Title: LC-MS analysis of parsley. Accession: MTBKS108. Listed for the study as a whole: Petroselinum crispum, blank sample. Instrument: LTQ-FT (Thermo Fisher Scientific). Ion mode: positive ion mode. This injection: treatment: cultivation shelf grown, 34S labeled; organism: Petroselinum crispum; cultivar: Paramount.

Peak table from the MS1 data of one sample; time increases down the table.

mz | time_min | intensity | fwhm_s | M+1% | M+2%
763.416 | 95.42 | 8.2e4 | 25 | 57 | -
616.406 | 95.42 | 3.8e4 | 81 | - | -
255.138 | 95.42 | 2.8e4 | 25 | - | -
747.092 | 95.42 | 2.7e4 | 106 | - | -
531.368 | 95.47 | 1.5e5 | 21 | 35 | -
715.402 | 95.47 | 9.1e4 | 25 | 38 | -
513.358 | 95.47 | 7.8e4 | 17 | - | -
675.408 | 95.47 | 6.7e4 | 21 | 38 | -
377.229 | 95.47 | 2.7e4 | 25 | - | -
1124.112 | 95.58 | 2.4e4 | 16 | - | -
383.258 | 95.65 | 5.9e4 | 32 | - | -
561.195 | 95.65 | 2.9e4 | 34 | - | -
826.513 | 95.65 | 2.3e4 | 16 | - | -
640.562 | 95.65 | 2.3e4 | 148 | - | -
1122.350 | 95.65 | 2.2e4 | 22 | - | -
604.348 | 95.73 | 5.2e4 | 20 | - | -
492.404 | 95.73 | 3.0e4 | 20 | - | -
475.377 | 95.73 | 3.0e4 | 22 | - | -
583.414 | 95.80 | 2.0e5 | 31 | 43 | -
565.404 | 95.80 | 7.2e4 | 32 | 45 | -
657.420 | 95.80 | 2.3e4 | 50 | - | -
582.402 | 95.80 | 2.3e4 | 31 | - | -
686.447 | 96.04 | 3.5e4 | 35 | 57 | -
890.547 | 96.11 | 4.2e4 | 56 | - | -
686.440 | 96.11 | 3.5e4 | 54 | 57 | -
707.378 | 96.11 | 3.5e4 | 69 | - | -
1120.615 | 96.11 | 3.1e4 | 24 | - | -
855.513 | 96.11 | 3.1e4 | 31 | - | -
952.692 | 96.11 | 2.7e4 | 16 | - | -
658.409 | 96.17 | 7.8e4 | 35 | 39 | -
535.172 | 96.17 | 3.5e4 | 20 | - | -
911.473 | 96.24 | 2.6e4 | 29 | - | -
501.357 | 96.31 | 4.8e4 | 37 | 34 | -
646.407 | 96.31 | 2.4e4 | 34 | - | -
1061.552 | 96.31 | 2.2e4 | 22 | - | -
796.520 | 96.37 | 1.1e5 | 26 | 51 | -
703.403 | 96.37 | 9.4e4 | 38 | 40 | -
499.246 | 96.37 | 3.8e4 | 24 | - | -
745.491 | 96.37 | 2.8e4 | 49 | - | -
761.485 | 96.37 | 2.4e4 | 18 | - | -
461.291 | 96.37 | 2.3e4 | 21 | - | -
483.274 | 96.37 | 2.2e4 | 21 | - | -
673.226 | 96.37 | 2.1e4 | 40 | - | -
817.451 | 96.42 | 1.1e5 | 25 | 41 | -
801.474 | 96.42 | 4.8e4 | 26 | - | -
663.408 | 96.48 | 7.5e4 | 33 | 36 | -
645.400 | 96.48 | 5.9e4 | 33 | - | -
328.274 | 96.48 | 4.2e4 | 465 | - | -
665.425 | 96.48 | 3.8e4 | 29 | - | -
326.212 | 96.48 | 2.8e4 | 14 | - | -
562.073 | 96.48 | 2.2e4 | 112 | - | -
929.586 | 96.52 | 6.6e4 | 21 | 47 | -
908.652 | 96.52 | 2.9e4 | 21 | - | -
890.559 | 96.57 | 2.6e4 | 28 | 65 | -
848.512 | 96.67 | 3.7e4 | 19 | - | -
521.289 | 96.67 | 3.5e4 | 19 | - | -
423.273 | 96.67 | 3.1e4 | 18 | - | -
865.531 | 96.73 | 4.4e4 | 13 | - | -
775.398 | 96.73 | 3.0e4 | 15 | - | -
610.184 | 96.73 | 2.4e4 | 55 | - | -
833.441 | 96.73 | 2.3e4 | 32 | - | -
500.360 | 96.73 | 2.2e4 | 22 | - | -
614.737 | 96.73 | 2.1e4 | 15 | - | -
754.473 | 96.78 | 3.7e4 | 50 | - | -
812.515 | 96.78 | 2.9e4 | 61 | - | -
561.197 | 96.78 | 2.8e4 | 72 | - | -
822.541 | 96.78 | 2.1e4 | 13 | - | -
520.708 | 96.81 | 2.3e4 | 44 | - | -
1127.611 | 96.85 | 2.3e4 | 42 | - | -
675.749 | 96.85 | 2.1e4 | 25 | - | -
693.418 | 96.89 | 6.1e4 | 14 | - | -
715.404 | 96.89 | 2.9e4 | 16 | - | -
603.436 | 96.89 | 2.8e4 | 29 | - | -
818.540 | 96.94 | 2.0e5 | 26 | 51 | -
839.470 | 96.94 | 1.8e5 | 26 | 54 | -
710.447 | 96.94 | 8.6e4 | 23 | - | -
531.368 | 96.94 | 3.7e4 | 16 | - | -
750.204 | 96.94 | 3.1e4 | 99 | - | -
585.427 | 96.94 | 2.8e4 | 34 | - | -
731.376 | 96.97 | 8.4e4 | 23 | - | -
783.509 | 96.97 | 6.5e4 | 21 | 47 | -
823.492 | 96.97 | 6.3e4 | 26 | 51 | -
602.430 | 96.97 | 4.3e4 | 42 | - | -
1066.901 | 96.97 | 3.8e4 | 24 | 171 | -
585.432 | 96.97 | 2.6e4 | 24 | - | -
639.284 | 96.97 | 2.5e4 | 29 | - | -
841.456 | 96.97 | 2.4e4 | 14 | - | -
733.516 | 96.97 | 2.0e4 | 26 | - | -
421.198 | 97.02 | 2.4e4 | 25 | - | -
614.322 | 97.16 | 5.1e4 | 23 | - | -
841.534 | 97.26 | 8.9e4 | 15 | 46 | -
665.425 | 97.26 | 3.6e4 | 33 | - | -
820.603 | 97.30 | 5.5e4 | 15 | 42 | -
825.556 | 97.30 | 2.6e4 | 23 | - | -
847.500 | 97.34 | 1.1e5 | 21 | 62 | -
886.458 | 97.34 | 8.7e4 | 18 | - | -
651.422 | 97.34 | 3.9e4 | 31 | - | -
887.449 | 97.34 | 3.5e4 | 21 | - | -
869.480 | 97.34 | 3.5e4 | 31 | - | -
683.451 | 97.34 | 2.1e4 | 15 | - | -
